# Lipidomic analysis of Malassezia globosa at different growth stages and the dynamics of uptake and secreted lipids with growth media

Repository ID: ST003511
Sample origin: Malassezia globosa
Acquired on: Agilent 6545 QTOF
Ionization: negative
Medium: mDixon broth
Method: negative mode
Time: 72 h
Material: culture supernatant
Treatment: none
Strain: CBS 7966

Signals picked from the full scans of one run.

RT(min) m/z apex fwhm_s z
7.55 417.323 3.2e3 3 -
7.55 165.041 2.7e3 3 1
7.55 339.201 2.6e3 5 1
7.55 311.170 3.3e3 3 1
7.64 249.021 2.6e3 2 -
7.72 726.533 5.6e3 3 1
7.72 281.250 3.2e3 5 -
7.92 745.612 6.9e3 23 1
7.93 202.019 5.2e3 65 -
8.12 133.009 2.5e3 5 -
8.17 132.868 2.9e3 24 -
8.29 702.534 3.1e4 3 1
8.32 130.997 8.1e3 28 -
8.36 708.523 3.3e3 3 1
8.37 982.990 3.7e3 64 -
8.46 728.549 2.2e4 3 1
8.48 233.009 2.5e3 12 -
8.51 174.007 2.8e3 15 -
8.67 115.921 2.6e3 1 -
8.68 165.041 2.9e3 3 -
8.68 443.282 2.8e3 3 -
8.69 283.265 3.1e4 3 1
8.69 661.442 3.0e3 2 1
8.77 982.990 2.7e3 8 -
8.80 175.004 3.4e3 8 -
8.83 710.538 3.0e3 4 -
8.85 684.523 4.0e3 4 -
8.86 165.041 2.7e3 4 -
8.87 479.358 3.4e3 4 1
8.89 325.185 2.7e3 9 1
8.89 417.323 2.7e3 5 -
8.99 134.865 3.4e3 3 -
9.04 1033.988 8.7e4 108 -
9.11 710.539 1.1e4 4 1
9.46 731.568 2.9e3 4 1
9.48 730.565 5.0e3 4 -
9.59 686.539 2.2e4 4 1
9.73 712.555 1.1e4 4 1
9.91 686.539 7.8e4 4 1
9.91 754.526 2.8e3 5 1
9.92 1374.083 2.5e3 3 1
10.06 203.016 5.0e3 168 -
10.07 712.555 4.4e4 4 1
10.14 645.512 7.7e3 4 1
10.33 671.528 8.7e3 4 1
10.87 1033.988 9.0e4 108 -
11.07 147.009 2.8e3 5 -
11.34 714.570 5.8e3 5 1
11.39 202.019 5.1e3 100 -
11.55 982.990 3.4e3 128 -
11.70 653.517 5.6e3 5 1
11.82 730.621 4.6e3 8 1
11.84 729.618 7.7e3 9 -
11.88 931.210 3.3e3 6 1
11.93 670.544 6.9e3 5 1
11.96 696.560 3.6e3 4 1
12.19 1033.988 9.2e4 78 1
12.60 675.522 3.5e3 5 1
12.70 187.003 3.1e3 6 -
12.74 631.524 3.8e3 5 1
12.75 629.517 3.4e4 5 1
12.75 701.538 3.7e3 5 1
12.91 655.533 3.3e4 5 1
13.06 1175.780 9.1e3 5 1
13.25 1005.229 2.7e3 5 1
13.30 115.921 3.0e3 2 -
13.87 1027.869 7.2e3 5 1
13.89 232.013 2.8e3 13 -
14.18 607.460 3.2e3 6 -
14.38 657.549 5.8e3 5 1
14.42 489.315 2.5e3 43 -
14.45 968.005 3.5e3 81 -
15.10 204.018 4.7e3 105 -
15.10 157.015 3.9e3 16 -
15.14 130.017 6.7e3 168 -
15.15 159.009 1.5e4 528 -
15.15 158.012 1.1e4 528 -
15.15 325.185 3.4e3 8 -
15.16 186.007 2.8e3 12 -
15.17 205.014 6.8e3 110 -
15.18 131.014 8.8e3 370 -
15.19 147.009 2.6e3 18 -
15.63 174.007 3.8e3 58 -
15.73 175.004 4.6e3 57 -
15.83 103.002 2.5e3 8 -
15.97 104.997 2.8e3 4 -
16.03 143.901 3.3e3 5 -
16.06 982.990 3.1e3 45 -
16.43 132.013 2.9e3 2 -
16.48 187.003 2.5e3 7 1
16.50 529.465 5.6e3 6 1
16.50 232.013 2.5e3 10 -
16.52 233.009 2.8e3 8 -
16.53 531.318 3.3e3 98 -
16.65 727.502 3.0e3 6 1
16.68 239.060 2.7e3 5 -
17.03 530.321 2.6e3 56 -
17.05 514.326 5.6e3 169 -
17.09 133.010 2.9e3 24 -
17.14 713.623 3.0e3 6 -
17.25 130.996 1.1e4 307 1
17.26 515.323 8.3e3 164 -
17.45 516.325 3.7e3 138 -
17.45 460.315 2.7e3 63 -
17.54 130.000 6.4e3 157 -
17.62 132.923 2.8e3 5 -
17.62 165.041 2.5e3 5 -
18.12 685.546 4.1e3 6 1
18.14 754.536 2.6e3 6 -
18.15 755.534 4.7e3 6 -
18.21 133.010 2.7e3 4 -
18.27 1011.874 2.6e3 7 1
18.30 1035.993 3.9e3 23 -
18.46 165.041 2.6e3 6 -
18.46 461.311 4.1e3 58 -
18.48 239.060 3.4e3 5 -
18.50 489.315 4.6e3 202 -
18.68 147.009 2.6e3 11 -
18.93 1011.874 3.4e3 8 1
19.20 143.901 3.2e3 6 -
19.22 239.060 3.3e3 6 -
19.23 165.041 2.9e3 7 -
19.23 313.079 2.5e3 3 -
19.28 205.014 2.8e3 51 -
19.38 460.315 2.7e3 36 -
19.49 713.578 3.4e3 8 1
19.52 783.565 4.3e3 6 -
19.61 461.311 3.8e3 48 -
19.66 103.002 3.5e3 7 -
19.73 187.004 2.8e3 6 -
19.93 165.041 2.5e3 7 -
19.95 239.060 3.5e3 6 -
20.26 143.901 2.6e3 12 -
20.31 461.311 3.7e3 44 -
20.37 485.317 3.2e3 43 -
20.42 514.326 3.9e3 30 -
20.47 460.315 2.8e3 23 -
20.56 233.009 2.6e3 8 1
20.57 219.049 2.8e3 7 -
20.58 165.041 3.6e3 4 1
20.58 473.313 3.2e3 11 -
20.58 239.060 3.0e3 4 -
20.59 204.997 2.9e3 6 -
21.02 339.201 3.4e3 40 -
21.11 103.002 3.6e3 8 -
21.14 461.311 3.9e3 36 -
21.15 165.041 3.3e3 4 -
21.16 239.060 3.6e3 4 -
21.17 223.029 3.5e3 5 -
21.17 1455.337 2.7e3 6 1
21.19 514.326 2.9e3 37 -
21.23 311.170 3.9e3 46 -
21.27 515.323 4.2e3 41 -
21.29 325.185 4.9e3 172 -
21.35 187.003 2.6e3 9 -
21.36 457.300 9.0e3 3 1
21.36 429.269 4.6e3 4 1
21.36 657.395 7.1e3 3 1
21.36 204.997 5.2e3 8 -
21.36 417.323 5.0e3 6 1
21.36 445.318 3.3e3 11 -
21.36 761.600 3.1e3 5 1
21.37 459.315 3.6e3 6 -
21.37 219.049 3.5e3 11 -
21.37 239.060 2.6e3 5 -
21.37 565.380 3.2e3 4 1
21.37 232.012 2.5e3 4 -
21.39 204.001 2.5e3 7 -
21.70 239.060 3.4e3 5 -
21.82 223.029 2.5e3 7 -
21.90 515.323 4.0e3 33 -
21.95 514.326 3.1e3 34 -
21.97 488.313 1.4e4 36 -
22.04 204.997 6.9e3 9 -
22.04 218.053 3.0e3 7 -
22.05 458.318 3.3e3 6 -
22.05 233.009 3.0e3 8 -
22.05 430.272 2.8e3 5 -
22.05 115.002 2.7e3 5 -
22.05 527.449 2.6e3 6 -
22.06 657.395 2.1e4 5 1
22.06 457.300 1.7e4 5 1
22.06 473.314 6.4e3 11 1
22.06 417.323 5.9e3 7 -
22.06 428.272 2.9e3 5 -
22.07 445.319 4.7e3 7 1
22.07 223.029 4.1e3 4 -
22.07 165.041 3.0e3 6 -
22.07 566.383 2.8e3 5 -
22.07 219.049 5.1e3 8 -
22.07 456.303 4.4e3 5 -
22.07 204.000 3.3e3 7 -
22.08 429.268 1.1e4 5 -
22.08 761.600 6.6e3 6 1
22.08 459.315 5.6e3 7 -
22.08 291.052 2.7e3 7 -
22.08 290.055 2.6e3 5 -
22.08 565.380 4.9e3 6 -
22.08 239.060 4.0e3 6 -
22.08 501.363 2.8e3 5 1
22.09 187.004 2.6e3 12 -
22.09 105.017 2.5e3 5 -
22.10 186.007 2.5e3 6 -
22.57 485.317 3.4e3 26 -
22.57 514.326 3.1e3 26 -
22.59 489.314 4.3e3 30 1
22.67 458.314 3.6e3 2 -
22.67 165.041 5.7e3 6 -
22.67 239.060 5.7e3 6 1
22.68 204.001 4.6e3 6 -
22.68 313.079 3.6e3 7 -
22.68 187.004 3.0e3 12 -
22.69 457.300 2.0e4 7 1
22.69 429.269 1.2e4 7 -
22.69 565.380 5.0e3 7 1
22.69 291.051 4.7e3 7 -
22.69 501.362 4.0e3 8 1
22.69 297.048 2.8e3 6 -
22.69 416.325 2.7e3 8 -
22.70 761.600 8.5e3 6 1
22.70 456.303 4.8e3 6 -
22.70 290.055 4.4e3 5 -
22.70 218.053 4.0e3 5 -
22.70 219.049 8.0e3 5 -
22.70 204.997 7.7e3 10 -
22.71 658.398 9.5e3 7 1
22.71 430.272 3.5e3 6 -
22.72 223.029 4.7e3 7 -
22.72 657.395 2.1e4 7 -
22.72 417.323 5.6e3 10 1
22.72 105.017 3.2e3 8 -
22.72 428.272 2.9e3 5 -
22.74 459.315 6.6e3 10 -
22.75 445.319 4.4e3 11 -
22.75 233.009 3.0e3 11 1
22.77 115.002 2.6e3 10 -
22.81 134.894 2.6e3 3 -
22.95 1676.392 2.8e3 5 1
23.05 514.326 2.9e3 25 -
23.07 239.060 2.7e3 7 1
23.09 515.323 3.6e3 28 -
23.15 486.313 2.4e4 32 -
23.16 143.901 2.8e3 12 -
23.18 487.311 4.6e4 34 -
23.25 458.314 3.5e3 2 -
23.25 418.326 2.5e3 9 -
23.26 657.395 1.8e4 8 1
23.26 191.001 3.1e3 4 -
23.26 428.272 3.1e3 6 -
23.27 459.315 6.5e3 11 -
23.27 565.381 5.2e3 9 1
23.27 218.053 4.7e3 6 -
23.27 762.603 6.6e3 8 -
23.27 204.000 4.7e3 7 -
23.27 223.029 4.2e3 8 -
23.27 453.291 2.8e3 8 -
23.28 429.268 1.0e4 7 1
23.28 219.049 9.6e3 6 -
23.28 290.055 5.1e3 6 -
23.28 456.303 4.6e3 6 -
23.28 145.049 3.5e3 5 -
23.28 233.009 2.8e3 9 -
23.28 291.051 6.4e3 5 -
23.29 457.300 1.8e4 6 1
23.29 204.997 7.7e3 10 -
23.29 187.003 3.4e3 14 -
23.29 763.602 3.2e3 7 -
23.30 761.600 9.9e3 8 -
23.30 239.060 5.0e3 7 -
23.30 165.041 3.2e3 8 -
23.30 297.048 2.7e3 7 -
23.31 501.362 4.0e3 9 -
23.31 313.079 2.7e3 9 -
23.31 105.017 2.6e3 7 -
23.32 417.323 5.7e3 10 -
23.32 458.313 3.9e3 5 -
23.33 659.401 2.8e3 8 -
23.35 445.318 4.6e3 11 -
23.36 460.316 3.3e3 11 -
23.43 1749.411 2.7e3 4 1
23.63 514.326 2.5e3 27 -
23.78 458.316 3.5e3 2 -
23.79 105.017 3.0e3 7 -
23.79 529.465 2.7e3 5 1
23.80 457.300 1.3e4 7 -
23.80 218.053 5.5e3 7 -
23.80 456.303 4.9e3 6 -
23.81 290.055 6.8e3 6 -
23.81 565.380 5.7e3 8 1
23.81 191.000 3.9e3 6 -
23.81 187.004 2.8e3 11 -
23.81 239.060 1.0e4 4 1
23.81 762.603 7.8e3 9 -
23.81 291.051 7.4e3 6 1
23.81 165.041 6.9e3 5 -
23.81 115.002 3.3e3 4 -
23.82 219.049 1.1e4 6 1
23.82 429.269 8.1e3 8 1
23.82 204.997 7.8e3 9 -
23.82 223.029 7.4e3 8 -
23.83 313.080 6.0e3 5 -
23.83 204.000 4.8e3 9 -
23.83 763.602 3.9e3 8 -
23.83 145.049 4.5e3 6 -
23.84 761.600 1.3e4 9 -
23.85 501.362 4.1e3 11 -
23.86 657.395 1.7e4 11 1
23.86 297.048 4.8e3 7 -
23.86 371.067 3.0e3 5 -
23.87 1823.431 8.9e3 4 1
23.87 233.009 2.5e3 12 -
23.88 1938.428 3.6e3 4 1
23.91 415.309 2.6e3 3 -
24.04 115.921 4.0e3 33 -
24.05 447.315 2.6e3 24 1
24.14 415.315 2.7e3 4 -
24.18 1898.452 2.7e4 3 1
24.18 1897.451 1.3e4 3 -
24.18 297.048 9.5e3 5 -
24.18 371.067 4.3e3 5 1
24.18 290.055 8.0e3 5 -
24.18 319.101 2.8e3 4 -
24.19 291.051 1.1e4 5 1
24.19 145.049 5.6e3 5 -
24.19 191.001 5.1e3 5 -
24.19 305.048 3.4e3 5 1
24.19 218.053 9.0e3 5 -
24.19 144.052 3.9e3 3 -
24.19 304.052 2.9e3 5 -
24.20 219.049 1.5e4 5 1
24.20 529.464 3.5e3 7 -
24.21 457.300 1.1e4 25 -
24.22 429.269 6.2e3 26 -
24.23 456.303 2.8e3 25 -
24.24 240.061 2.8e3 4 -
24.24 415.315 2.5e3 7 -
24.27 461.329 2.7e3 14 1
24.28 460.317 4.5e3 11 -
24.28 415.323 2.6e3 7 -
24.28 445.318 5.0e3 13 -
24.29 658.398 9.5e3 25 -
24.29 474.316 2.6e3 18 -
24.29 487.363 2.9e3 12 -
24.30 417.323 6.3e3 18 -
24.31 486.313 1.7e4 11 -
24.31 485.317 3.2e3 9 -
24.31 416.324 2.6e3 31 -
24.32 413.310 2.8e3 12 -
24.32 459.315 8.7e3 12 -
24.32 429.304 2.9e3 10 -
24.33 473.313 7.4e3 50 -
24.34 657.395 1.8e4 27 -
24.34 461.313 4.3e3 11 -
24.34 487.310 3.4e4 11 1
24.35 458.314 4.7e3 19 -
24.37 1976.468 1.7e4 4 1
24.37 1972.471 1.7e4 4 1
24.38 1971.469 8.7e3 4 -
24.40 1175.779 3.6e3 6 -
24.40 458.303 2.7e3 3 -
24.41 290.055 1.0e4 4 -
24.41 304.051 5.3e3 6 -
24.41 105.017 5.1e3 8 -
24.41 204.001 5.0e3 8 -
24.41 265.052 2.7e3 5 -
24.41 289.059 2.5e3 4 -
24.42 318.104 3.6e3 3 -
24.42 529.464 2.8e3 18 -
24.42 291.052 1.4e4 5 1
24.42 204.997 9.4e3 38 -
24.42 319.100 2.7e3 5 -
24.42 277.054 2.6e3 4 -
24.43 1176.783 2.8e3 6 1
24.43 147.009 2.5e3 4 -
24.44 144.052 3.4e3 5 -
24.44 761.600 1.0e4 42 1
24.45 566.382 3.6e3 43 -
24.49 501.362 3.3e3 7 -
24.50 371.067 5.7e3 6 1
24.52 487.311 2.5e4 7 1
24.53 565.380 7.4e3 38 -
24.54 132.923 3.1e3 16 -
24.55 313.079 9.0e3 26 -
24.55 130.017 3.7e3 43 -
24.56 451.293 1.1e4 51 -
24.57 145.049 7.5e3 5 -
24.57 304.051 4.5e3 7 -
24.57 318.104 3.5e3 3 -
24.57 290.055 1.1e4 4 -
24.57 115.002 3.1e3 24 -
24.58 291.052 1.5e4 4 -
24.58 218.053 9.5e3 5 -
24.58 305.048 4.2e3 21 -
24.58 289.058 3.3e3 5 -
24.58 219.049 1.7e4 26 -
24.58 191.000 5.8e3 6 -
24.58 144.052 3.4e3 4 -
24.59 277.055 4.0e3 3 -
24.59 319.100 3.1e3 4 -
24.59 763.602 3.8e3 38 -
